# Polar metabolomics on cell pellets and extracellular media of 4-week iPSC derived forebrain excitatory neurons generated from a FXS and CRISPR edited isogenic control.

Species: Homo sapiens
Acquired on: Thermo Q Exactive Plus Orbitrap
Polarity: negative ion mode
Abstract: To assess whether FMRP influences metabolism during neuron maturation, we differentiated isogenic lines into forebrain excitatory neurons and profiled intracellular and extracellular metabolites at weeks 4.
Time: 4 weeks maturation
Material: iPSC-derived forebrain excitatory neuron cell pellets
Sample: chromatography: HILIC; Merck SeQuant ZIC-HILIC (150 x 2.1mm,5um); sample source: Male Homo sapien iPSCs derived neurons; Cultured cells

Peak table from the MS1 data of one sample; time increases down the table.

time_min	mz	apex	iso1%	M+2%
1.99	314.078	4.5e5	-	-
1.99	224.027	4.4e5	11	-
1.99	248.080	3.5e5	37	-
1.99	315.075	3.3e5	15	-
1.99	844.572	2.4e5	55	-
1.99	816.540	2.2e5	-	-
1.99	564.537	2.2e5	-	-
1.99	287.106	1.7e5	-	-
1.99	251.202	1.5e5	-	-
1.99	562.521	1.4e5	-	-
1.99	872.603	1.3e5	-	-
1.99	299.044	1.2e5	-	-
1.99	371.066	1.2e5	21	-
1.99	243.116	1.1e5	-	-
1.99	307.193	1.1e5	-	-
1.99	150.008	1.1e5	-	-
1.99	252.074	9.4e4	-	-
1.99	295.228	8.7e4	-	-
1.99	301.129	8.3e4	-	-
1.99	74.989	8.2e4	-	-
1.99	283.228	7.6e4	-	-
1.99	325.166	7.3e4	-	-
1.99	289.103	7.2e4	-	-
1.99	234.158	6.9e4	-	-
1.99	251.096	5.9e4	-	-
1.99	307.157	5.4e4	-	-
1.99	305.249	5.4e4	-	-
1.99	536.506	3.1e5	38	-
1.99	697.481	1.1e5	54	-
1.99	311.223	9.0e4	-	-
1.99	299.142	6.6e4	-	-
1.99	336.328	6.5e4	-	-
1.99	543.443	5.7e4	51	-
2.01	671.467	3.6e5	-	-
2.01	846.588	3.3e5	57	-
2.01	195.138	3.1e5	-	-
2.01	225.186	2.8e5	-	-
2.01	716.525	2.0e5	-	-
2.01	249.186	1.9e5	16	-
2.01	309.172	1.7e5	29	-
2.01	216.089	1.5e5	-	-
2.01	868.573	1.5e5	69	-
2.01	646.455	1.5e5	-	-
2.01	788.509	1.1e5	-	-
2.01	688.493	9.7e4	-	-
2.01	237.089	9.5e4	-	-
2.01	272.231	8.9e4	-	-
2.01	243.100	7.9e4	-	-
2.01	715.513	7.6e4	-	-
2.01	263.165	7.4e4	-	-
2.01	235.170	6.8e4	-	-
2.02	236.096	5.0e5	-	-
2.02	299.259	2.0e5	-	-
2.02	291.160	1.2e5	-	-
2.02	299.202	8.4e4	-	-
2.02	275.166	7.9e4	-	-
2.02	229.181	6.2e4	-	-
2.02	285.244	5.9e4	-	-
2.02	284.158	5.4e4	-	-
2.04	233.155	4.1e5	-	-
2.04	819.560	3.9e5	-	-
2.04	251.166	2.1e5	-	-
2.04	255.197	1.5e5	25	-
2.04	242.220	1.5e5	-	-
2.04	241.181	1.5e5	-	-
2.04	193.090	1.3e5	-	-
2.04	211.170	1.1e5	-	-
2.04	285.134	9.9e4	-	-
2.04	311.150	8.9e4	-	-
2.04	744.555	8.0e4	-	-
2.04	244.138	7.6e4	-	-
2.04	99.007	6.4e4	-	-
2.04	253.181	5.9e4	-	-
2.04	247.170	5.4e4	-	-
2.04	271.228	4.6e5	-	-
2.04	336.128	4.2e5	22	-
2.04	643.435	1.8e5	39	-
2.04	565.540	9.5e4	-	-
2.04	672.499	7.2e4	-	-
2.04	419.257	7.0e4	-	-
2.04	325.202	6.1e4	-	-
2.06	283.155	3.8e5	-	-
2.06	318.117	3.7e5	20	-
2.06	673.482	3.5e5	41	15
2.06	764.510	2.4e5	-	-
2.06	228.205	2.1e5	-	-
2.06	340.135	1.8e5	-	-
2.06	385.179	1.3e5	-	-
2.06	239.165	1.3e5	-	-
2.06	313.239	1.2e5	-	-
2.06	257.212	1.1e5	-	-
2.06	669.451	1.1e5	-	-
2.06	295.155	1.0e5	-	-
2.06	230.105	1.0e5	-	-
2.06	93.000	9.6e4	-	-
2.06	267.197	8.3e4	-	-
2.06	315.254	6.7e4	-	-
2.06	339.182	6.4e4	-	-
2.06	242.105	6.1e4	-	-
2.06	306.171	5.9e4	-	-
2.06	88.062	5.8e4	-	-
2.06	300.263	5.7e4	-	-
2.06	646.615	5.7e4	-	-
2.06	268.135	5.6e4	-	-
2.06	530.289	5.6e4	-	-
2.06	274.127	5.4e4	-	-
2.06	299.223	5.2e4	-	-
2.07	283.192	1.1e5	-	-
2.07	528.274	8.2e4	-	-
2.07	355.168	8.2e4	-	-
2.07	322.124	7.8e4	23	-
2.07	329.234	5.4e4	-	-
2.09	385.166	1.8e5	-	-
2.09	843.560	1.1e5	-	-
2.09	97.028	1.1e5	-	-
2.09	219.139	1.0e5	-	-
2.09	779.581	8.2e4	-	-
2.09	645.451	3.5e5	-	-
2.09	401.161	2.3e5	23	-
2.09	283.138	9.3e4	-	-
2.09	619.435	9.1e4	-	-
2.09	289.112	8.7e4	-	-
2.09	233.118	7.2e4	-	-
2.09	670.455	6.3e4	-	-
2.11	221.154	3.0e5	17	-
2.11	183.138	2.6e5	-	-
2.11	167.143	1.8e5	-	-
2.11	236.078	1.6e5	-	-
2.11	255.124	1.3e5	-	-
2.11	285.207	1.2e5	-	-
2.11	227.165	1.2e5	-	-
2.11	817.544	1.1e5	-	-
2.11	236.142	9.7e4	-	-
2.11	281.140	9.6e4	-	-
2.11	271.155	8.5e4	-	-
2.11	257.176	6.8e4	-	-
2.11	281.176	6.8e4	-	-
2.11	325.145	6.1e4	-	-
2.11	287.187	5.9e4	-	-
2.11	251.129	2.3e5	-	-
2.11	699.496	1.2e5	-	-
2.11	370.170	7.5e4	-	-
2.11	297.171	7.2e4	-	-
2.11	621.306	6.7e4	38	-
2.11	617.419	6.5e4	-	-
2.11	334.112	6.4e4	-	-
2.11	285.171	6.4e4	-	-
2.11	366.138	5.3e4	31	-
2.13	225.149	2.5e5	-	-
2.13	169.123	2.4e5	-	-
2.13	219.102	1.9e5	-	-
2.13	267.160	1.2e5	-	-
2.13	215.129	1.2e5	-	-
2.13	188.111	1.1e5	-	-
2.13	123.019	1.1e5	-	-
2.13	78.958	9.0e4	-	-
2.13	181.053	7.9e4	-	-
2.13	243.196	7.5e4	-	-
2.14	417.156	4.2e5	27	-
2.14	672.470	1.5e5	-	-
2.14	329.176	5.5e4	-	-
2.16	752.561	3.4e5	-	-
2.16	763.563	2.3e5	-	-
2.16	235.134	2.2e5	-	-
2.16	795.559	2.2e5	-	-
2.16	223.134	2.1e5	-	-
2.16	700.530	1.5e5	-	-
2.16	616.472	1.4e5	44	-
2.16	229.144	1.4e5	-	-
2.16	241.144	1.3e5	-	-
2.16	154.063	1.2e5	-	-
2.16	255.160	9.9e4	-	-
2.16	301.202	6.1e4	-	-
2.16	220.147	6.0e4	-	-
2.16	287.150	6.0e4	-	-
2.16	237.113	4.0e5	13	-
2.16	599.322	7.6e4	39	-
2.16	278.104	5.9e4	-	-
2.16	502.295	5.8e4	-	-
2.18	199.133	3.9e5	-	-
2.18	213.149	2.8e5	-	-
2.18	406.174	2.2e5	19	-
2.18	500.279	1.4e5	28	-
2.18	227.092	1.3e5	-	-
2.18	848.602	1.3e5	-	-
2.18	257.139	1.1e5	-	-
2.18	197.118	8.5e4	-	-
2.18	270.208	7.9e4	-	-
2.18	227.108	7.3e4	-	-
2.18	190.087	6.3e4	-	-
2.18	299.187	5.3e4	-	-
2.19	221.082	3.2e5	13	-
2.19	647.467	1.1e5	-	-
2.19	478.294	7.7e4	-	-
2.19	584.358	7.2e4	33	-
2.19	431.184	5.4e4	-	-
2.20	155.070	3.7e5	-	-
2.20	225.089	2.0e5	-	-
2.20	227.129	1.7e5	-	-
2.20	158.071	1.2e5	-	-
2.20	791.592	1.2e5	-	-
2.20	230.105	1.2e5	-	-
2.20	239.105	1.1e5	-	-
2.20	243.100	1.0e5	-	-
2.20	191.107	9.6e4	-	-
2.20	226.073	7.7e4	-	-
2.20	223.110	7.1e4	-	-
2.20	195.102	6.7e4	-	-
2.20	224.094	6.7e4	-	-
2.20	242.104	6.3e4	-	-
2.20	209.081	6.2e4	-	-
2.20	143.034	6.2e4	-	-
2.20	232.084	5.7e4	-	-
2.20	96.968	5.4e4	-	-
2.20	137.060	5.3e4	-	-
2.21	480.310	9.2e4	18	-
2.21	287.223	7.0e4	-	-
2.21	644.503	6.5e4	58	-
2.23	119.049	5.0e5	-	-
2.23	556.326	2.9e5	30	-
2.23	165.091	1.3e5	-	-
2.23	409.236	9.7e4	22	-
2.23	176.071	8.8e4	-	-
2.23	582.342	8.0e4	28	-
2.23	187.133	6.8e4	-	-
2.25	177.055	2.5e5	-	-
2.25	193.086	2.5e5	-	-
2.25	99.044	1.9e5	-	-
2.25	113.060	1.7e5	-	-
2.25	554.311	1.1e5	30	-
2.25	764.565	9.7e4	-	-
2.25	192.102	8.1e4	-	-
2.25	443.172	6.5e4	30	-
2.26	323.150	7.0e4	-	-
2.28	234.113	2.4e5	-	-
2.28	273.135	1.5e5	-	-
2.28	167.107	7.5e4	-	-
2.28	849.607	5.7e4	-	-
2.28	273.098	5.2e4	-	-
2.30	147.084	3.5e5	-	-
2.30	139.075	9.3e4	-	-
2.30	215.165	7.6e4	-	-
2.30	228.124	6.3e4	-	-
2.30	259.155	5.5e4	-	-
2.30	223.097	5.9e4	-	-
2.32	89.013	1.4e5	-	-
2.32	267.124	1.3e5	-	-
2.32	158.046	1.2e5	-	-
2.32	212.094	1.1e5	-	-
2.32	191.093	9.4e4	-	-
2.32	196.062	9.1e4	-	-
2.32	156.056	8.9e4	-	-
2.32	135.067	8.8e4	-	-
2.32	151.062	8.4e4	-	-
2.32	178.062	8.4e4	-	-
2.32	188.057	8.1e4	-	-
2.32	132.019	8.0e4	-	-
2.32	95.060	7.9e4	-	-
2.32	107.037	7.8e4	-	-
2.32	176.082	6.6e4	-	-
2.32	431.135	5.8e4	-	-
2.32	188.093	5.7e4	-	-
2.35	185.118	1.7e5	-	-
2.35	200.129	1.3e5	-	-
2.35	391.286	1.0e5	27	-
2.35	415.140	2.0e5	28	-
2.35	307.134	1.4e5	-	-
2.35	556.216	6.3e4	-	-
2.37	301.121	4.7e5	16	-
2.37	201.113	2.3e5	-	-
2.37	159.102	9.3e4	-	-
2.37	317.161	7.8e4	-	-
2.37	253.072	6.4e4	-	-
2.37	338.049	5.3e4	-	-
2.38	229.108	1.3e5	-	-
2.38	352.123	6.1e4	-	-
2.38	275.150	5.5e4	-	-
2.40	522.192	3.7e5	33	-
2.40	285.126	3.4e5	19	-
2.40	242.566	2.2e5	-	-
2.40	241.108	1.8e5	-	-
2.40	141.091	1.7e5	-	-
2.40	447.130	1.7e5	29	-
2.40	259.119	1.5e5	7	-
2.40	228.160	1.4e5	-	-
2.40	245.139	1.2e5	-	-
2.40	195.066	1.1e5	-	-
2.40	154.086	1.1e5	-	-
2.40	183.102	1.0e5	-	-
2.40	306.077	9.9e4	-	-
2.40	179.071	9.9e4	-	-
2.40	315.182	9.6e4	-	-
2.40	225.113	8.7e4	-	-
2.40	243.088	8.6e4	-	-
2.40	125.096	8.2e4	-	-
2.40	167.071	7.9e4	-	-
2.40	271.119	7.8e4	-	-
2.40	213.113	7.8e4	-	-
2.40	231.124	7.6e4	-	-
2.40	360.240	7.5e4	-	-
2.40	189.113	7.3e4	-	-
2.40	257.103	6.6e4	-	-
2.40	267.088	5.9e4	-	-
2.40	586.245	4.2e5	26	-
2.40	554.219	3.2e5	30	-
2.40	261.135	1.2e5	-	-
2.40	243.124	1.2e5	-	-
2.40	281.103	7.9e4	-	-
2.40	245.103	7.5e4	-	-
2.40	229.155	5.9e4	-	-
2.40	309.102	5.7e4	-	-
2.40	301.166	5.6e4	-	-
2.42	149.060	4.2e5	-	-
2.42	127.075	3.4e5	-	-
2.42	215.092	3.3e5	-	-
2.42	157.086	2.8e5	-	-
2.42	187.097	2.8e5	-	-
2.42	185.027	2.7e5	-	-
2.42	199.097	1.9e5	-	-
2.42	540.203	1.6e5	43	-
2.42	169.086	1.6e5	-	-
2.42	145.086	1.4e5	-	-
2.42	173.117	1.3e5	-	-
2.42	236.092	1.2e5	-	-
2.42	207.012	1.2e5	-	-
2.42	186.113	1.1e5	-	-
2.42	153.091	1.0e5	-	-
2.42	197.082	9.7e4	-	-
2.42	175.097	9.4e4	-	-
2.42	289.130	9.0e4	-	-
2.42	277.129	8.8e4	-	-
2.42	211.097	8.6e4	-	-
2.42	214.109	8.0e4	-	-
2.42	233.103	7.7e4	-	-
2.42	215.048	7.5e4	-	-
2.42	243.160	7.5e4	-	-
2.42	181.086	7.4e4	-	-
2.42	253.108	7.0e4	-	-
2.42	530.218	6.8e4	24	-
2.42	357.062	6.8e4	-	-
2.42	152.071	6.3e4	-	-
2.42	291.145	6.1e4	-	-
2.42	275.114	5.4e4	-	-
2.42	197.049	5.3e4	-	-
2.42	572.229	1.5e5	32	-
2.42	231.088	7.3e4	-	-
2.44	299.114	2.8e5	-	-
2.44	185.082	2.7e5	-	-
2.44	134.006	2.1e5	-	-
2.44	180.033	2.1e5	-	-
2.44	182.045	1.6e5	-	-
2.44	202.108	1.1e5	-	-
2.44	213.077	1.0e5	-	-
2.44	192.066	1.0e5	-	-
2.44	111.044	9.0e4	-	-
2.44	241.119	8.7e4	-	-
2.44	217.108	8.6e4	-	-
2.44	96.968	7.9e4	-	-
2.44	139.006	6.5e4	-	-
2.44	184.097	6.5e4	-	-
2.44	366.215	5.7e4	-	-
2.44	225.077	5.6e4	-	-
2.44	141.055	5.5e4	-	-
2.45	319.096	7.3e4	-	-
2.47	171.011	4.9e5	-	-
2.47	164.890	2.6e5	-	-
2.47	159.084	1.9e5	-	-
2.47	133.065	1.4e5	-	-
2.47	335.091	1.1e5	13	36
2.47	167.057	9.8e4	-	-
2.47	140.071	9.1e4	-	-
2.47	170.046	7.9e4	-	-
2.47	240.089	7.7e4	-	-
2.47	224.894	7.5e4	-	-
2.47	125.060	7.2e4	-	-
2.47	137.060	7.0e4	-	-
2.47	226.109	6.3e4	-	-
2.47	176.071	6.1e4	-	-
2.47	229.072	5.5e4	-	-
2.47	420.070	2.6e5	15	-
2.49	151.075	2.7e5	-	-
2.49	163.039	2.6e5	-	-
2.49	255.100	8.8e4	-	-
2.49	222.897	8.7e4	-	-
2.49	170.081	8.3e4	-	-
2.49	215.056	7.0e4	-	-
2.49	127.039	7.0e4	-	-
2.49	460.062	6.3e4	16	-
2.49	227.140	6.1e4	-	-
2.49	300.117	5.2e4	-	-
2.50	399.127	2.0e5	-	-
2.50	362.110	6.3e4	-	-
2.52	184.062	2.6e5	-	-
2.52	214.073	2.4e5	-	-
2.52	225.089	2.1e5	-	-
2.52	94.003	2.0e5	-	-
2.52	203.093	2.0e5	-	-
2.52	120.019	2.0e5	-	-
2.52	156.056	1.8e5	-	-
2.52	196.062	1.7e5	-	-
